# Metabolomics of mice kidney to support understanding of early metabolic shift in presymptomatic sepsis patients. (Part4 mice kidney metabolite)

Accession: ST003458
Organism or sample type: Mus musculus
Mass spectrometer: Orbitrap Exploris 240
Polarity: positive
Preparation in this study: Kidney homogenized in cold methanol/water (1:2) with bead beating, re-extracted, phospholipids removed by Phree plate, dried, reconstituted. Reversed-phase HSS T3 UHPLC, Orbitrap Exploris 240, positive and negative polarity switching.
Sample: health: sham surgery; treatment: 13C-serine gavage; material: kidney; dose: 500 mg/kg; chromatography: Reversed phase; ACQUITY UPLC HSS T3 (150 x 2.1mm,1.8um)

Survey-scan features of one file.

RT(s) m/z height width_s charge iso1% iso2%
362 213.160 2.7e5 8 - - -
362 324.190 2.6e5 3 - - -
362 486.255 2.3e5 3 2 39 -
362 519.770 1.9e5 3 - - -
362 649.358 1.8e5 3 - - -
363 296.158 7.6e5 3 - - -
363 373.245 7.5e5 3 1 18 -
363 526.827 5.4e5 3 2 86 -
363 636.891 2.7e5 3 - - -
363 421.219 8.7e5 3 2 43 -
363 292.133 8.0e5 3 - - -
363 451.267 8.0e5 3 - - -
363 570.349 5.3e5 3 - - -
363 306.179 4.2e5 4 2 24 -
363 819.447 3.8e5 2 - - -
363 313.186 3.4e5 5 - - -
363 347.883 3.3e5 3 - - -
363 553.298 3.1e5 3 2 84 -
363 398.738 2.8e5 3 - - -
363 532.815 2.2e5 3 2 80 -
363 292.201 2.2e5 2 - - -
363 388.232 1.8e5 4 - - -
364 260.161 1.4e6 3 - - -
364 456.767 9.9e5 3 2 43 -
364 502.786 8.6e5 3 2 59 -
364 823.070 7.6e5 3 - - -
364 242.150 6.3e5 3 - - -
364 453.259 5.7e5 3 - - -
364 275.100 5.5e5 3 - - -
364 442.757 5.3e5 3 - - -
364 536.828 5.2e5 3 - - -
364 317.147 4.4e5 3 - - -
364 116.071 4.2e5 19 - - -
364 643.341 4.2e5 3 - - -
364 282.142 3.0e5 3 - - -
364 771.154 2.6e5 3 - - -
364 770.903 2.5e5 3 - - -
365 404.921 6.2e5 3 3 79 -
365 244.154 6.1e5 3 - - -
365 469.278 5.9e5 3 - - -
365 823.405 4.8e5 3 - - -
365 803.728 4.6e5 3 3 138 -
365 515.281 3.4e5 3 - - -
365 537.265 3.2e5 3 - - -
365 687.713 2.9e5 3 - - -
365 516.286 2.4e5 3 - - -
365 157.083 1.9e5 5 - - -
365 302.111 1.0e6 3 - - -
365 511.250 8.2e5 3 - - -
365 656.392 6.6e5 3 2 89 -
365 605.693 5.7e5 3 3 87 -
365 263.103 5.1e5 3 - - -
365 447.738 4.3e5 3 - - -
365 336.159 3.8e5 5 - - -
365 407.266 3.1e5 4 - - -
365 361.209 3.0e5 5 - - -
365 435.271 2.1e5 3 - - -
365 598.797 1.8e5 3 - - -
365 527.219 1.8e5 3 - - -
366 300.199 1.8e6 4 2 34 -
366 599.391 1.4e6 4 1 34 10
366 609.848 1.0e6 3 2 67 -
366 571.286 5.5e5 3 2 60 -
366 386.720 4.5e5 3 2 41 -
366 488.801 3.9e5 3 2 51 -
366 614.342 3.5e5 3 3 78 -
366 240.079 3.4e5 3 - - -
366 349.697 3.0e5 3 - - -
366 430.267 2.8e5 4 - - -
366 223.117 2.3e5 5 - - -
366 377.186 2.0e5 4 - - -
367 332.218 1.2e6 3 - - -
367 359.265 8.5e5 3 - - -
367 586.339 8.2e5 3 2 62 -
367 277.118 5.1e5 3 - - -
367 316.127 4.4e5 3 - - -
367 705.761 3.1e5 2 - - -
367 388.255 3.0e5 3 - - -
367 213.160 2.7e5 6 - - -
367 700.692 2.3e5 3 3 173 -
367 117.091 2.3e5 7 - - -
367 574.832 2.0e5 3 - - -
367 389.203 1.8e5 3 - - -
367 507.246 1.8e5 2 - - -
367 676.358 1.2e6 3 2 67 -
367 601.331 5.5e5 5 1 24 -
367 276.181 4.4e5 3 - - -
367 322.176 3.9e5 3 - - -
367 457.762 3.8e5 3 - - -
367 261.144 3.7e5 3 - - -
367 135.102 3.5e5 7 - - -
367 222.149 2.9e5 3 - - -
367 430.303 2.7e5 3 - - -
367 113.096 2.6e5 5 - - -
367 158.117 2.3e5 5 - - -
368 223.108 1.4e6 3 - - -
368 393.221 1.0e6 3 2 38 -
368 225.121 9.0e5 5 - - -
368 507.309 5.8e5 3 2 53 -
368 83.049 5.3e5 3 - - -
368 164.074 5.3e5 3 - - -
368 670.354 4.4e5 4 3 67 -
368 348.177 3.8e5 3 - - -
368 313.186 3.3e5 3 - - -
368 285.124 3.3e5 3 - - -
368 158.081 2.9e5 3 - - -
368 237.107 2.4e5 6 - - -
368 785.433 1.9e5 3 - - -
368 465.273 1.8e5 5 - - -
369 474.293 1.2e6 3 - - -
369 556.831 1.0e6 3 2 54 -
369 276.134 9.9e5 4 1 15 -
369 414.236 9.0e5 3 3 69 -
369 132.102 6.9e5 4 - - -
369 283.176 6.2e5 3 - - -
369 314.181 5.2e5 3 - - -
369 190.107 5.1e5 3 - - -
369 401.251 4.8e5 3 - - -
369 600.857 4.8e5 3 - - -
369 830.394 4.0e5 3 - - -
369 297.154 3.9e5 3 - - -
369 830.594 3.7e5 3 - - -
369 172.097 3.4e5 3 - - -
369 830.194 3.2e5 3 - - -
369 829.993 3.1e5 3 - - -
369 247.129 3.0e5 3 - - -
369 590.862 2.4e5 4 2 68 -
369 433.302 2.2e5 5 - - -
369 494.274 2.1e5 3 2 62 -
369 585.293 2.1e5 3 3 141 -
369 245.090 1.9e5 3 - - -
369 458.309 1.8e5 3 - - -
369 227.079 1.3e6 3 - - -
369 146.060 9.8e5 3 - - -
369 352.187 9.4e5 3 - - -
369 698.730 7.6e5 3 3 114 -
369 283.129 7.3e5 3 - - -
369 622.331 7.2e5 3 3 98 -
369 677.389 6.9e5 3 3 104 -
369 508.275 6.7e5 3 - - -
369 520.317 6.2e5 3 2 64 -
369 387.296 5.4e5 3 - - -
369 374.169 5.0e5 4 - - -
369 262.119 4.1e5 5 - - -
369 199.058 3.8e5 6 - - -
369 508.544 3.7e5 3 - - -
369 159.092 3.7e5 3 - - -
369 331.198 3.3e5 4 - - -
369 690.389 2.9e5 3 2 91 -
369 583.336 2.8e5 3 - - -
369 563.796 2.7e5 3 2 81 -
369 487.240 2.2e5 3 - - -
369 515.331 2.1e5 3 - - -
369 459.318 2.1e5 3 - - -
369 445.636 2.0e5 7 3 107 -
369 415.303 1.9e5 9 - - -
370 368.229 1.6e6 3 1 20 -
370 644.336 1.4e6 3 1 31 -
370 417.235 1.2e6 3 2 50 -
370 461.334 1.1e6 3 1 26 -
370 130.086 7.5e5 3 - - -
370 241.658 7.3e5 3 - - -
370 483.315 6.7e5 3 - - -
370 482.309 5.6e5 3 - - -
370 251.137 5.0e5 3 - - -
370 72.081 5.0e5 3 - - -
370 328.732 4.7e5 3 - - -
370 514.317 4.3e5 3 2 41 -
370 477.329 4.2e5 4 - - -
370 554.797 3.9e5 3 - - -
370 419.244 3.8e5 3 - - -
370 528.280 3.6e5 3 - - -
370 433.243 3.3e5 3 2 68 -
370 690.638 3.3e5 3 - - -
370 572.313 3.2e5 3 - - -
370 359.228 3.1e5 4 - - -
370 269.126 2.9e5 3 - - -
370 185.165 2.8e5 3 - - -
370 671.352 2.4e5 3 - - -
370 395.227 2.3e5 5 - - -
370 713.841 1.9e5 3 - - -
371 269.147 1.0e6 3 - - -
371 312.153 8.4e5 3 - - -
371 290.171 6.5e5 3 - - -
371 415.748 5.4e5 2 - - -
371 535.797 5.0e5 5 2 48 -
371 134.081 3.7e5 3 - - -
371 201.123 3.3e5 3 - - -
371 827.407 3.2e5 3 3 181 -
371 563.623 3.0e5 3 3 72 -
371 336.179 2.8e5 3 - - -
371 620.808 2.3e5 3 - - -
371 117.055 1.1e6 4 - - -
371 497.233 8.7e5 3 - - -
371 192.069 8.1e5 3 - - -
371 475.250 7.7e5 3 - - -
371 144.065 6.5e5 3 - - -
371 541.650 4.8e5 3 3 81 -
371 214.051 4.4e5 3 - - -
371 209.138 3.6e5 4 - - -
371 253.118 2.6e5 2 - - -
371 632.003 2.6e5 5 3 146 -
371 150.058 2.4e5 7 - - -
371 478.789 1.8e5 3 - - -
372 289.116 1.4e6 4 1 13 -
372 259.105 1.3e6 3 - - -
372 382.227 6.0e5 4 2 39 -
372 282.142 5.6e5 2 - - -
372 594.847 5.5e5 3 2 69 -
372 185.128 4.0e5 5 - - -
372 615.831 4.0e5 3 - - -
372 820.437 3.9e5 3 3 85 -
372 393.727 3.5e5 3 - - -
372 439.267 3.4e5 3 - - -
372 260.160 3.3e5 2 - - -
372 786.781 3.3e5 3 - - -
372 120.081 2.9e5 3 - - -
372 473.241 2.8e5 3 - - -
372 615.580 2.7e5 3 - - -
372 786.981 2.5e5 3 - - -
372 346.179 2.4e5 3 - - -
372 249.123 2.3e5 3 - - -
372 432.245 2.3e5 3 - - -
372 786.578 1.8e5 3 - - -
373 462.890 1.3e6 3 3 84 -
373 693.832 1.1e6 3 2 89 -
373 243.134 1.1e6 3 - - -
373 569.312 8.7e5 3 2 66 -
373 735.402 7.6e5 3 2 80 -
373 261.145 7.3e5 3 - - -
373 373.245 5.9e5 5 - - -
373 391.237 4.7e5 3 - - -
373 593.345 4.6e5 3 3 99 -
373 490.603 4.1e5 3 3 96 -
373 326.169 4.0e5 4 - - -
373 291.192 2.3e5 3 - - -
373 599.391 1.7e6 3 1 37 -
373 265.122 1.0e6 3 - - -
373 371.229 8.5e5 3 - - -
373 621.767 7.0e5 3 2 67 -
373 584.377 6.1e5 3 - - -
373 472.241 4.6e5 3 - - -
373 618.856 4.4e5 3 2 84 -
373 619.829 4.4e5 3 2 56 -
373 583.641 4.0e5 3 3 112 -
373 357.729 3.6e5 3 - - -
373 316.176 3.1e5 3 - - -
373 339.164 2.7e5 4 - - -
373 562.995 2.6e5 3 - - -
373 374.238 1.9e5 4 - - -
374 233.150 1.1e6 3 - - -
374 549.986 1.1e6 3 3 88 -
374 647.398 7.9e5 2 3 90 -
374 520.785 5.8e5 3 - - -
374 389.239 5.8e5 3 - - -
374 411.222 5.2e5 4 - - -
374 632.858 4.9e5 3 - - -
374 308.197 4.6e5 3 - - -
374 843.142 4.0e5 3 3 139 -
374 632.608 3.3e5 3 2 91 -
374 196.097 3.2e5 3 - - -
374 564.316 3.0e5 3 - - -
374 471.278 2.6e5 5 2 77 -
374 824.977 2.3e5 3 - - -
374 375.224 2.0e5 7 - - -
375 415.261 1.6e6 3 2 43 -
375 147.076 1.2e6 3 - - -
375 288.155 8.3e5 3 - - -
375 324.156 7.4e5 3 - - -
375 607.865 7.1e5 3 2 59 -
375 310.137 6.7e5 3 - - -
375 346.138 5.7e5 3 - - -
375 658.177 4.9e5 3 - - -
375 304.187 4.7e5 7 - - -
375 284.081 4.1e5 2 - - -
375 658.377 3.9e5 3 - - -
375 822.468 3.3e5 3 - - -
375 332.182 3.0e5 5 - - -
375 657.777 2.9e5 3 - - -
375 365.182 2.3e5 4 - - -
375 771.758 1.9e5 3 - - -
375 343.198 1.9e5 3 - - -
375 314.208 1.5e6 3 - - -
375 387.297 6.0e5 3 - - -
375 657.976 5.6e5 3 - - -
375 317.111 3.9e5 3 - - -
375 332.218 3.8e5 3 - - -
375 822.218 3.8e5 3 2 63 -
375 348.213 3.3e5 2 - - -
375 370.195 3.2e5 2 - - -
375 777.399 2.9e5 3 - - -
375 354.200 2.8e5 3 - - -
375 372.187 2.8e5 3 - - -
375 410.200 2.7e5 3 - - -
375 600.278 2.3e5 3 - - -
375 285.124 2.3e5 3 - - -
375 581.309 2.2e5 3 - - -
375 777.732 1.9e5 3 - - -
375 754.428 1.8e5 3 2 64 -
375 548.813 1.8e5 3 - - -
376 239.137 1.6e6 3 - - -
376 296.158 1.3e6 3 - - -
376 523.293 1.3e6 3 2 46 -
376 185.128 9.2e5 3 - - -
376 363.243 6.4e5 3 - - -
376 681.353 5.4e5 3 2 77 -
376 454.571 4.4e5 3 3 67 -
376 515.794 3.5e5 3 - - -
376 346.690 3.2e5 3 - - -
376 607.273 3.2e5 3 - - -
376 391.563 2.8e5 2 - - -
376 787.432 2.7e5 2 - - -
376 366.166 2.6e5 3 - - -
376 654.876 2.4e5 3 - - -
376 530.294 2.4e5 3 - - -
376 586.842 2.0e5 3 - - -
377 508.272 5.9e5 3 3 90 -
377 297.144 4.1e5 3 - - -
377 209.138 3.6e5 3 - - -
377 403.255 2.1e5 3 - - -
377 281.113 1.7e6 3 - - -
377 329.218 5.7e5 3 - - -
377 264.142 4.2e5 2 - - -
377 359.229 3.1e5 4 - - -
377 581.988 2.9e5 3 3 110 -
377 806.408 2.5e5 3 - - -
377 451.267 2.1e5 3 - - -
377 357.213 2.0e5 7 - - -
378 275.160 1.8e6 3 1 12 -
378 625.003 1.2e6 3 3 96 -
378 293.150 1.1e6 3 - - -
378 606.323 1.0e6 3 2 49 -
378 690.589 8.2e5 3 - - -
378 690.789 7.8e5 2 - - -
378 500.585 7.1e5 3 3 81 -
378 527.355 6.8e5 4 1 29 -
378 570.804 5.4e5 3 - - -
378 683.366 5.1e5 3 - - -
378 690.990 4.8e5 3 - - -
378 576.310 4.5e5 3 - - -
378 862.984 4.3e5 3 2 106 -
378 316.187 4.0e5 3 - - -
378 690.389 3.9e5 3 - - -
378 396.936 2.5e5 3 - - -
378 863.736 2.4e5 3 - - -
378 560.665 2.3e5 3 - - -
378 532.292 2.0e5 3 - - -
379 441.788 1.7e6 3 2 50 -
379 481.941 9.5e5 3 3 123 -
379 520.964 9.1e5 3 3 89 -
379 509.298 7.5e5 3 - - -
379 648.682 6.8e5 3 3 99 -
379 539.302 6.7e5 3 3 94 -
379 722.408 6.6e5 3 2 80 -
379 358.207 6.3e5 3 - - -
379 324.190 6.1e5 3 - - -
379 160.097 5.1e5 3 - - -
379 505.620 5.1e5 3 3 94 -
379 430.266 4.8e5 3 - - -
379 76.039 4.4e5 3 - - -
379 558.094 4.3e5 3 - - -
379 676.904 3.6e5 4 2 77 -
379 294.861 3.5e5 3 - - -
379 750.373 3.5e5 3 - - -
379 557.843 3.5e5 3 2 89 -
379 482.774 2.9e5 3 - - -
379 780.942 2.6e5 3 - - -
379 660.375 2.4e5 3 - - -
379 345.214 2.0e5 5 - - -
379 452.249 2.0e5 3 - - -
379 500.813 1.9e5 3 - - -
379 490.910 1.2e6 3 3 77 -
379 330.143 1.0e6 3 - - -
379 213.160 7.5e5 3 - - -
379 735.863 7.4e5 3 2 79 -
379 132.102 6.0e5 3 - - -
379 269.126 5.7e5 3 - - -
379 300.191 5.0e5 5 - - -
379 554.313 4.4e5 3 3 100 -
379 409.208 4.3e5 3 - - -
379 832.437 4.2e5 3 3 128 -
379 227.175 3.8e5 5 - - -
379 185.165 3.7e5 3 - - -
379 169.086 2.8e5 4 - - -
379 700.840 2.6e5 3 - - -
379 624.832 2.2e5 3 - - -
379 471.236 1.8e5 3 - - -
380 601.854 1.6e6 3 2 69 -
380 295.165 1.4e6 3 - - -
380 239.137 9.8e5 3 - - -
380 750.883 9.3e5 3 2 90 -
380 380.218 9.1e5 3 - - -
380 379.712 9.0e5 3 - - -
380 509.278 6.6e5 3 - - -
380 359.265 6.0e5 3 - - -
380 642.314 5.6e5 3 2 68 -
380 289.116 5.0e5 3 - - -
380 500.356 5.0e5 3 - - -
380 612.845 3.1e5 3 - - -
380 531.315 2.7e5 4 - - -
